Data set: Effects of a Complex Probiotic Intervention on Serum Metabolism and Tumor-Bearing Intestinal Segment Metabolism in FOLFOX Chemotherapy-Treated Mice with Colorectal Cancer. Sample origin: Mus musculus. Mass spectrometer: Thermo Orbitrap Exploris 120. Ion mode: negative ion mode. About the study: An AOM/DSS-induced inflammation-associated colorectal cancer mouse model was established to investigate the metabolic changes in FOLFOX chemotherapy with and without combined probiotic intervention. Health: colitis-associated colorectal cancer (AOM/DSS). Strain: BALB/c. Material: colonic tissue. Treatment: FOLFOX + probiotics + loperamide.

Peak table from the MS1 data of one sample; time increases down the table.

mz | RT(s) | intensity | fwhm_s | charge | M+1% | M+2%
930.622 | 35 | 2.0e5 | 3 | - | - | -
169.086 | 35 | 1.6e5 | 5 | - | - | -
83.170 | 36 | 1.5e6 | 4 | - | - | -
736.525 | 36 | 1.5e6 | 4 | 1 | 45 | -
82.946 | 36 | 1.4e6 | 4 | - | - | -
760.525 | 36 | 8.1e5 | 4 | 1 | 46 | -
83.281 | 36 | 7.0e5 | 4 | - | - | -
301.103 | 36 | 6.5e5 | 3 | - | - | -
145.050 | 36 | 6.4e5 | 5 | - | - | -
83.058 | 36 | 6.1e5 | 4 | - | - | -
93.398 | 36 | 5.6e5 | 4 | - | - | -
180.015 | 36 | 5.2e5 | 5 | - | - | -
521.323 | 36 | 5.1e5 | 5 | - | - | -
954.566 | 36 | 4.9e5 | 5 | - | - | -
922.537 | 36 | 3.9e5 | 5 | 1 | 59 | -
86.061 | 36 | 3.5e5 | 3 | - | - | -
956.575 | 36 | 3.3e5 | 5 | - | - | -
952.552 | 36 | 3.3e5 | 3 | - | - | -
103.035 | 36 | 3.2e5 | 23 | - | - | -
85.948 | 36 | 3.2e5 | 3 | - | - | -
93.509 | 36 | 2.7e5 | 3 | - | - | -
105.070 | 36 | 2.4e5 | 3 | - | - | -
341.083 | 36 | 2.4e5 | 4 | - | - | -
189.112 | 36 | 2.3e5 | 7 | - | - | -
201.149 | 36 | 2.2e5 | 6 | - | - | -
183.102 | 36 | 2.2e5 | 5 | - | - | -
321.090 | 36 | 2.1e5 | 4 | - | - | -
758.509 | 36 | 2.0e5 | 3 | - | - | -
937.553 | 36 | 1.0e6 | 5 | 1 | 63 | -
843.547 | 36 | 9.3e5 | 5 | 1 | 55 | -
939.570 | 36 | 9.0e5 | 5 | - | - | -
80.391 | 36 | 9.0e5 | 4 | - | - | -
744.494 | 36 | 8.7e5 | 4 | 1 | 44 | -
708.494 | 36 | 8.3e5 | 4 | 1 | 30 | 28
83.394 | 36 | 7.3e5 | 4 | - | - | -
838.557 | 36 | 6.8e5 | 5 | 1 | 43 | -
241.143 | 36 | 6.2e5 | 5 | - | - | -
734.509 | 36 | 6.1e5 | 5 | - | - | -
928.550 | 36 | 4.9e5 | 4 | - | - | -
828.610 | 36 | 4.8e5 | 4 | - | - | -
142.060 | 36 | 4.5e5 | 4 | - | - | -
872.633 | 36 | 4.5e5 | 5 | - | - | -
83.505 | 36 | 3.6e5 | 4 | - | - | -
732.495 | 36 | 3.5e5 | 3 | - | - | -
911.536 | 36 | 3.5e5 | 4 | - | - | -
912.522 | 36 | 3.3e5 | 13 | - | - | -
920.525 | 36 | 3.2e5 | 4 | - | - | -
972.576 | 36 | 2.9e5 | 11 | - | - | -
480.279 | 36 | 2.9e5 | 10 | - | - | -
87.838 | 36 | 2.9e5 | 3 | - | - | -
132.048 | 36 | 2.7e5 | 3 | - | - | -
981.578 | 36 | 2.4e5 | 6 | - | - | -
202.090 | 36 | 2.3e5 | 3 | - | - | -
979.565 | 36 | 2.1e5 | 4 | - | - | -
285.061 | 36 | 1.8e5 | 7 | - | - | -
448.245 | 36 | 1.4e5 | 5 | - | - | -
559.302 | 37 | 1.5e6 | 5 | 1 | 35 | -
913.553 | 37 | 1.1e6 | 6 | 1 | 60 | -
694.479 | 37 | 1.1e6 | 5 | 1 | 49 | -
794.570 | 37 | 1.1e6 | 5 | 1 | 56 | -
786.504 | 37 | 1.0e6 | 4 | 1 | 54 | -
802.597 | 37 | 7.4e5 | 7 | 1 | 50 | -
85.171 | 37 | 7.3e5 | 5 | - | - | -
940.559 | 37 | 6.9e5 | 7 | - | - | -
847.578 | 37 | 6.8e5 | 14 | - | - | -
353.233 | 37 | 6.7e5 | 12 | 1 | 25 | -
481.292 | 37 | 6.2e5 | 5 | - | - | -
718.478 | 37 | 5.9e5 | 4 | 1 | 36 | -
1074.733 | 37 | 5.7e5 | 4 | 1 | 57 | -
845.562 | 37 | 5.6e5 | 6 | - | - | -
696.494 | 37 | 4.9e5 | 5 | 1 | 39 | -
163.043 | 37 | 4.5e5 | 5 | - | - | -
84.947 | 37 | 4.5e5 | 4 | - | - | -
93.845 | 37 | 3.6e5 | 5 | - | - | -
1102.763 | 37 | 3.5e5 | 4 | - | - | -
85.283 | 37 | 3.5e5 | 3 | - | - | -
233.117 | 37 | 3.4e5 | 6 | - | - | -
1100.747 | 37 | 3.3e5 | 3 | 1 | 56 | -
1098.735 | 37 | 3.3e5 | 3 | - | - | -
249.060 | 37 | 3.3e5 | 7 | - | - | -
398.264 | 37 | 3.1e5 | 5 | - | - | -
924.554 | 37 | 2.7e5 | 5 | - | - | -
712.526 | 37 | 2.6e5 | 3 | - | - | -
963.568 | 37 | 2.5e5 | 5 | - | - | -
849.588 | 37 | 2.4e5 | 14 | - | - | -
93.621 | 37 | 2.3e5 | 5 | - | - | -
85.059 | 37 | 2.3e5 | 3 | - | - | -
823.568 | 37 | 2.3e5 | 11 | - | - | -
84.835 | 37 | 2.1e5 | 3 | - | - | -
87.614 | 37 | 2.0e5 | 3 | - | - | -
393.227 | 37 | 2.0e5 | 20 | - | - | -
93.957 | 37 | 1.8e5 | 4 | - | - | -
155.020 | 38 | 1.2e6 | 7 | - | - | -
512.267 | 38 | 1.2e6 | 5 | 1 | 33 | -
804.610 | 38 | 1.0e6 | 7 | 1 | 51 | -
533.286 | 38 | 7.8e5 | 5 | 1 | 29 | -
957.581 | 38 | 5.9e5 | 8 | 1 | 65 | -
955.565 | 38 | 5.4e5 | 7 | - | - | -
830.585 | 38 | 5.3e5 | 7 | 1 | 51 | -
896.524 | 38 | 5.2e5 | 5 | 1 | 55 | -
760.488 | 38 | 5.1e5 | 5 | 1 | 53 | -
941.580 | 38 | 4.8e5 | 7 | - | - | -
339.057 | 38 | 4.4e5 | 3 | - | - | -
84.723 | 38 | 4.2e5 | 4 | - | - | -
82.057 | 38 | 3.0e5 | 5 | - | - | -
1118.757 | 38 | 2.7e5 | 3 | - | - | -
477.260 | 38 | 2.7e5 | 11 | - | - | -
641.088 | 38 | 1.7e5 | 11 | - | - | -
77.837 | 38 | 1.7e5 | 3 | - | - | -
814.558 | 38 | 1.3e6 | 7 | 1 | 49 | -
491.276 | 38 | 1.2e6 | 5 | 1 | 27 | -
401.239 | 38 | 1.2e6 | 6 | 1 | 18 | -
479.276 | 38 | 1.0e6 | 12 | - | - | -
736.489 | 38 | 1.0e6 | 5 | 1 | 54 | -
315.195 | 38 | 7.8e5 | 7 | - | - | -
90.731 | 38 | 7.2e5 | 7 | - | - | -
672.495 | 38 | 5.9e5 | 7 | 1 | 55 | -
535.302 | 38 | 5.1e5 | 5 | - | - | -
915.566 | 38 | 4.6e5 | 5 | - | - | -
953.547 | 38 | 4.4e5 | 8 | - | - | -
188.071 | 38 | 4.3e5 | 4 | - | - | -
948.583 | 38 | 3.6e5 | 12 | - | - | -
946.561 | 38 | 3.3e5 | 8 | 1 | 44 | -
90.842 | 38 | 3.0e5 | 6 | - | - | -
300.038 | 38 | 2.5e5 | 8 | - | - | -
91.066 | 38 | 2.5e5 | 6 | - | - | -
82.505 | 38 | 2.1e5 | 5 | - | - | -
82.281 | 38 | 2.0e5 | 5 | - | - | -
371.242 | 38 | 1.8e5 | 9 | - | - | -
812.540 | 38 | 1.7e5 | 3 | - | - | -
105.979 | 38 | 1.7e5 | 5 | - | - | -
453.261 | 39 | 6.8e5 | 6 | 1 | 26 | -
90.955 | 39 | 5.1e5 | 7 | - | - | -
465.260 | 39 | 4.0e5 | 7 | - | - | -
832.602 | 39 | 3.2e5 | 7 | 1 | 73 | -
357.263 | 39 | 2.6e5 | 12 | - | - | -
728.519 | 39 | 2.0e5 | 5 | - | - | -
96.009 | 39 | 1.7e5 | 5 | - | - | -
209.012 | 40 | 8.3e5 | 9 | - | - | -
804.571 | 40 | 6.3e5 | 7 | 1 | 55 | -
858.620 | 40 | 4.3e5 | 5 | - | - | -
255.079 | 40 | 4.2e5 | 8 | - | - | -
225.006 | 40 | 4.1e5 | 3 | - | - | -
802.554 | 40 | 3.8e5 | 7 | 1 | 51 | -
234.112 | 40 | 3.4e5 | 7 | - | - | -
891.573 | 40 | 3.2e5 | 7 | - | - | -
168.066 | 40 | 3.1e5 | 6 | - | - | -
387.193 | 40 | 2.9e5 | 6 | - | - | -
860.635 | 40 | 2.8e5 | 3 | - | - | -
237.062 | 40 | 2.8e5 | 3 | - | - | -
770.562 | 40 | 2.4e5 | 7 | - | - | -
475.199 | 40 | 2.0e5 | 4 | - | - | -
565.348 | 40 | 1.9e5 | 6 | - | - | -
257.138 | 40 | 1.8e5 | 7 | - | - | -
119.036 | 40 | 1.3e6 | 3 | - | - | -
821.561 | 40 | 1.2e6 | 13 | - | - | -
542.258 | 40 | 1.0e6 | 5 | 1 | 21 | -
109.040 | 40 | 7.8e5 | 16 | - | - | -
929.549 | 40 | 5.0e5 | 9 | 1 | 62 | -
183.063 | 40 | 3.8e5 | 3 | - | - | -
439.245 | 40 | 3.6e5 | 6 | - | - | -
916.554 | 40 | 3.3e5 | 7 | - | - | -
125.060 | 40 | 2.7e5 | 3 | - | - | -
383.242 | 40 | 2.3e5 | 3 | - | - | -
918.571 | 40 | 2.1e5 | 4 | - | - | -
892.557 | 40 | 2.0e5 | 9 | - | - | -
87.840 | 40 | 1.6e5 | 4 | - | - | -
227.066 | 41 | 1.5e6 | 4 | - | - | -
133.050 | 41 | 9.6e5 | 7 | - | - | -
159.102 | 41 | 9.5e5 | 6 | - | - | -
287.087 | 41 | 7.5e5 | 3 | - | - | -
290.062 | 41 | 6.7e5 | 3 | - | - | -
537.318 | 41 | 4.7e5 | 12 | - | - | -
97.040 | 41 | 3.2e5 | 24 | - | - | -
312.071 | 41 | 2.8e5 | 5 | - | - | -
269.175 | 41 | 2.7e5 | 5 | - | - | -
281.240 | 41 | 2.4e5 | 5 | - | - | -
116.071 | 41 | 2.2e5 | 36 | - | - | -
157.050 | 41 | 2.1e5 | 3 | - | - | -
114.936 | 41 | 1.7e5 | 10 | - | - | -
313.077 | 41 | 1.7e5 | 5 | - | - | -
142.020 | 41 | 1.5e5 | 3 | - | - | -
269.247 | 41 | 1.5e5 | 24 | - | - | -
209.988 | 41 | 1.3e5 | 11 | - | - | -
131.071 | 42 | 1.5e6 | 7 | - | - | -
819.548 | 42 | 1.2e6 | 12 | 1 | 52 | -
931.568 | 42 | 5.5e5 | 11 | - | - | -
712.489 | 42 | 5.4e5 | 8 | 1 | 50 | -
251.015 | 42 | 5.0e5 | 23 | - | - | -
788.541 | 42 | 5.0e5 | 4 | 1 | 54 | -
905.549 | 42 | 4.7e5 | 7 | - | - | -
381.125 | 42 | 4.0e5 | 4 | - | - | -
179.034 | 42 | 4.0e5 | 7 | - | - | -
932.560 | 42 | 3.4e5 | 5 | - | - | -
907.566 | 42 | 2.8e5 | 7 | - | - | -
122.970 | 42 | 2.7e5 | 3 | - | - | -
318.129 | 42 | 2.4e5 | 3 | - | - | -
776.579 | 42 | 2.4e5 | 4 | - | - | -
796.549 | 42 | 1.9e5 | 7 | - | - | -
161.081 | 42 | 1.8e5 | 7 | - | - | -
267.232 | 42 | 1.7e5 | 11 | - | - | -
257.238 | 42 | 1.3e5 | 9 | - | - | -
151.060 | 42 | 1.3e6 | 5 | - | - | -
498.288 | 42 | 1.2e6 | 13 | 1 | 35 | -
471.309 | 42 | 9.1e5 | 7 | 1 | 34 | -
287.221 | 42 | 8.6e5 | 6 | - | - | -
257.175 | 42 | 8.4e5 | 5 | - | - | -
187.133 | 42 | 7.8e5 | 7 | - | - | -
481.315 | 42 | 7.0e5 | 3 | - | - | -
580.310 | 42 | 6.4e5 | 3 | - | - | -
793.533 | 42 | 5.7e5 | 8 | 1 | 39 | -
822.565 | 42 | 5.6e5 | 13 | - | - | -
933.583 | 42 | 5.1e5 | 10 | - | - | -
191.001 | 42 | 3.1e5 | 5 | - | - | -
906.536 | 42 | 3.0e5 | 11 | - | - | -
359.279 | 42 | 2.4e5 | 8 | - | - | -
294.046 | 42 | 2.3e5 | 6 | - | - | -
373.258 | 42 | 1.7e5 | 3 | - | - | -
322.113 | 42 | 1.7e5 | 5 | - | - | -
890.540 | 42 | 1.5e5 | 9 | - | - | -
225.112 | 43 | 1.3e6 | 5 | 1 | 14 | -
449.289 | 43 | 1.2e6 | 5 | 1 | 33 | -
367.098 | 43 | 9.3e5 | 20 | - | - | -
365.068 | 43 | 7.2e5 | 4 | - | - | -
335.221 | 43 | 6.0e5 | 4 | - | - | -
239.128 | 43 | 4.8e5 | 9 | - | - | -
543.241 | 43 | 3.3e5 | 9 | - | - | -
375.252 | 43 | 3.3e5 | 3 | - | - | -
688.489 | 43 | 3.0e5 | 8 | - | - | -
267.159 | 43 | 2.7e5 | 5 | - | - | -
293.050 | 43 | 2.7e5 | 8 | - | - | -
122.981 | 43 | 2.6e5 | 23 | - | - | -
122.970 | 43 | 2.6e5 | 12 | - | - | -
416.154 | 43 | 2.5e5 | 7 | - | - | -
921.580 | 43 | 2.4e5 | 9 | - | - | -
397.258 | 43 | 2.3e5 | 14 | - | - | -
470.274 | 43 | 2.2e5 | 9 | - | - | -
163.112 | 43 | 2.2e5 | 5 | - | - | -
206.031 | 43 | 2.1e5 | 20 | - | - | -
494.273 | 43 | 2.0e5 | 7 | - | - | -
148.033 | 43 | 1.8e5 | 18 | - | - | -
229.144 | 43 | 1.3e5 | 3 | - | - | -
329.232 | 44 | 1.5e6 | 13 | 1 | 22 | -
268.030 | 44 | 7.7e5 | 21 | - | - | -
949.612 | 44 | 4.3e5 | 7 | - | - | -
947.597 | 44 | 4.2e5 | 9 | - | - | -
162.040 | 44 | 4.1e5 | 15 | - | - | -
255.159 | 44 | 3.5e5 | 5 | - | - | -
392.227 | 44 | 3.4e5 | 11 | - | - | -
112.003 | 44 | 3.2e5 | 34 | - | - | -
279.079 | 44 | 3.0e5 | 5 | - | - | -
846.576 | 44 | 2.9e5 | 11 | - | - | -
183.102 | 44 | 2.1e5 | 10 | - | - | -
260.040 | 44 | 1.9e5 | 7 | - | - | -
779.561 | 44 | 1.8e5 | 5 | - | - | -
908.545 | 44 | 1.7e5 | 6 | - | - | -
191.013 | 44 | 1.7e5 | 5 | - | - | -
114.055 | 44 | 1.5e5 | 25 | - | - | -
265.055 | 44 | 1.3e5 | 3 | - | - | -
188.019 | 44 | 1.3e5 | 7 | - | - | -
88.004 | 44 | 1.3e6 | 22 | - | - | -
326.087 | 44 | 1.3e6 | 5 | 1 | 14 | -
433.217 | 44 | 8.3e5 | 4 | - | - | -
416.191 | 44 | 3.8e5 | 4 | - | - | -
795.545 | 44 | 3.5e5 | 9 | - | - | -
309.060 | 44 | 3.4e5 | 5 | - | - | -
253.047 | 44 | 1.5e5 | 10 | - | - | -
279.045 | 44 | 1.5e5 | 7 | - | - | -
90.018 | 44 | 1.4e5 | 4 | - | - | -
229.012 | 44 | 1.3e5 | 5 | - | - | -
172.024 | 45 | 5.3e5 | 11 | - | - | -
327.071 | 45 | 3.7e5 | 5 | - | - | -
243.123 | 45 | 3.1e5 | 5 | - | - | -
894.621 | 45 | 2.9e5 | 5 | - | - | -
320.097 | 45 | 2.8e5 | 13 | - | - | -
363.066 | 45 | 2.5e5 | 11 | - | - | -
154.014 | 45 | 1.5e5 | 6 | - | - | -
130.014 | 46 | 7.7e5 | 18 | - | - | -
249.062 | 46 | 5.0e5 | 5 | - | - | -
296.991 | 46 | 4.4e5 | 11 | - | - | -
930.576 | 46 | 3.8e5 | 9 | - | - | -
525.232 | 46 | 3.6e5 | 11 | - | - | -
932.589 | 46 | 3.0e5 | 9 | - | - | -
472.290 | 46 | 2.8e5 | 11 | - | - | -
311.167 | 46 | 2.5e5 | 28 | - | - | -
217.047 | 46 | 2.3e5 | 7 | - | - | -
170.996 | 46 | 2.1e5 | 5 | - | - | -
950.614 | 46 | 2.0e5 | 7 | - | - | -
484.216 | 46 | 1.8e5 | 9 | - | - | -
354.081 | 46 | 1.6e5 | 12 | - | - | -
188.985 | 46 | 1.4e5 | 9 | - | - | -
935.566 | 46 | 1.3e5 | 3 | - | - | -
250.056 | 46 | 9.4e5 | 14 | - | - | -
237.007 | 46 | 9.4e5 | 20 | - | - | -
314.017 | 46 | 5.0e5 | 11 | - | - | -
175.024 | 46 | 4.5e5 | 20 | - | - | -
402.175 | 46 | 3.7e5 | 3 | - | - | -
80.965 | 46 | 3.1e5 | 15 | - | - | -
262.027 | 46 | 3.1e5 | 7 | - | - | -
524.248 | 46 | 3.0e5 | 5 | - | - | -
72.993 | 46 | 2.4e5 | 28 | - | - | -
346.040 | 46 | 2.3e5 | 11 | - | - | -
699.296 | 46 | 2.1e5 | 14 | - | - | -
200.128 | 46 | 1.9e5 | 15 | - | - | -
975.627 | 46 | 1.8e5 | 5 | - | - | -
280.066 | 46 | 1.7e5 | 5 | - | - | -
361.203 | 46 | 1.6e5 | 5 | - | - | -
871.582 | 46 | 1.6e5 | 5 | - | - | -
674.314 | 47 | 8.5e5 | 13 | - | - | -
479.299 | 47 | 3.3e5 | 5 | - | - | -
128.035 | 47 | 3.3e5 | 22 | - | - | -
103.023 | 47 | 3.2e5 | 12 | - | - | -
218.085 | 47 | 2.8e5 | 7 | - | - | -
657.287 | 47 | 2.5e5 | 7 | - | - | -
86.024 | 47 | 2.3e5 | 25 | - | - | -
454.279 | 47 | 2.3e5 | 3 | - | - | -
583.331 | 47 | 2.1e5 | 3 | - | - | -
413.162 | 47 | 1.8e5 | 3 | - | - | -
118.014 | 47 | 1.0e6 | 19 | - | - | -
157.086 | 47 | 7.0e5 | 11 | - | - | -
83.013 | 47 | 6.5e5 | 21 | - | - | -
138.989 | 47 | 2.8e5 | 13 | - | - | -
483.253 | 47 | 2.5e5 | 5 | - | - | -
662.352 | 47 | 2.5e5 | 11 | - | - | -
355.247 | 47 | 2.1e5 | 7 | - | - | -
375.183 | 47 | 2.0e5 | 5 | - | - | -
428.085 | 47 | 1.9e5 | 17 | - | - | -
689.312 | 47 | 1.8e5 | 11 | - | - | -
133.032 | 48 | 1.4e6 | 3 | - | - | -
85.029 | 48 | 1.3e6 | 22 | - | - | -
383.045 | 48 | 7.8e5 | 13 | - | - | -
238.009 | 48 | 3.6e5 | 22 | - | - | -
144.001 | 48 | 3.3e5 | 13 | - | - | -
272.038 | 48 | 3.1e5 | 18 | - | - | -
312.002 | 48 | 2.0e5 | 12 | - | - | -
175.013 | 48 | 1.9e5 | 11 | - | - | -
251.040 | 48 | 1.6e5 | 15 | - | - | -
386.032 | 48 | 1.5e5 | 5 | - | - | -
329.028 | 48 | 1.4e5 | 4 | - | - | -
133.991 | 48 | 1.4e5 | 15 | - | - | -
118.991 | 48 | 1.3e5 | 5 | - | - | -
163.025 | 48 | 1.3e5 | 4 | - | - | -
339.252 | 49 | 1.0e6 | 2 | - | - | -
145.014 | 49 | 9.7e5 | 21 | - | - | -
465.284 | 49 | 8.1e5 | 4 | 1 | 29 | -
278.087 | 49 | 5.1e5 | 3 | - | - | -
287.007 | 49 | 3.9e5 | 9 | - | - | -
331.190 | 49 | 3.4e5 | 3 | - | - | -
663.333 | 49 | 3.1e5 | 7 | 1 | 41 | -
209.117 | 49 | 2.3e5 | 6 | - | - | -
355.065 | 49 | 2.1e5 | 15 | - | - | -
702.314 | 49 | 2.0e5 | 9 | - | - | -
305.011 | 49 | 1.7e5 | 13 | - | - | -
304.028 | 49 | 1.5e5 | 7 | - | - | -
1013.591 | 49 | 1.3e5 | 6 | - | - | -
185.021 | 49 | 1.6e6 | 3 | - | - | -
405.263 | 49 | 7.8e5 | 3 | 1 | 30 | -
229.056 | 49 | 6.0e5 | 3 | - | - | -
245.033 | 49 | 5.9e5 | 3 | - | - | -
139.982 | 49 | 5.9e5 | 11 | - | - | -
330.012 | 49 | 5.1e5 | 8 | - | - | -
183.032 | 49 | 4.9e5 | 3 | - | - | -
143.071 | 49 | 4.5e5 | 4 | - | - | -
703.327 | 49 | 4.4e5 | 9 | 1 | 29 | -
148.040 | 49 | 4.3e5 | 22 | - | - | -
261.060 | 49 | 3.1e5 | 4 | - | - | -
596.305 | 49 | 2.4e5 | 3 | - | - | -
120.979 | 49 | 2.3e5 | 31 | - | - | -
191.013 | 49 | 1.9e5 | 17 | - | - | -
501.250 | 49 | 1.6e5 | 3 | - | - | -
579.278 | 49 | 1.5e5 | 3 | - | - | -
195.086 | 49 | 1.4e5 | 3 | - | - | -
174.055 | 50 | 1.2e6 | 3 | - | - | -
259.027 | 50 | 1.2e6 | 2 | - | - | -
381.030 | 50 | 4.3e5 | 14 | - | - | -
297.073 | 50 | 1.8e5 | 19 | - | - | -
204.066 | 50 | 1.8e5 | 8 | - | - | -
513.200 | 50 | 1.7e5 | 13 | - | - | -
393.028 | 50 | 1.4e5 | 3 | - | - | -
1011.577 | 50 | 1.4e5 | 7 | - | - | -
561.253 | 50 | 1.3e5 | 5 | - | - | -
165.005 | 51 | 1.3e6 | 5 | - | - | -
213.149 | 51 | 1.2e6 | 3 | - | - | -
256.019 | 51 | 9.0e5 | 17 | - | - | -
154.025 | 51 | 5.3e5 | 5 | - | - | -
227.091 | 51 | 5.3e5 | 3 | - | - | -
701.312 | 51 | 5.1e5 | 12 | - | - | -
389.057 | 51 | 3.7e5 | 4 | - | - | -
145.086 | 51 | 3.6e5 | 7 | - | - | -
198.028 | 51 | 3.4e5 | 5 | - | - | -
95.025 | 51 | 2.9e5 | 26 | - | - | -
227.022 | 51 | 2.7e5 | 6 | - | - | -
255.011 | 51 | 2.4e5 | 6 | - | - | -
369.006 | 51 | 2.0e5 | 13 | - | - | -
166.014 | 51 | 1.7e5 | 15 | - | - | -
297.982 | 51 | 1.6e5 | 3 | - | - | -
339.038 | 51 | 1.6e5 | 13 | - | - | -
288.928 | 51 | 1.3e5 | 5 | - | - | -
257.174 | 51 | 5.9e5 | 4 | - | - | -
282.008 | 51 | 2.9e5 | 5 | - | - | -
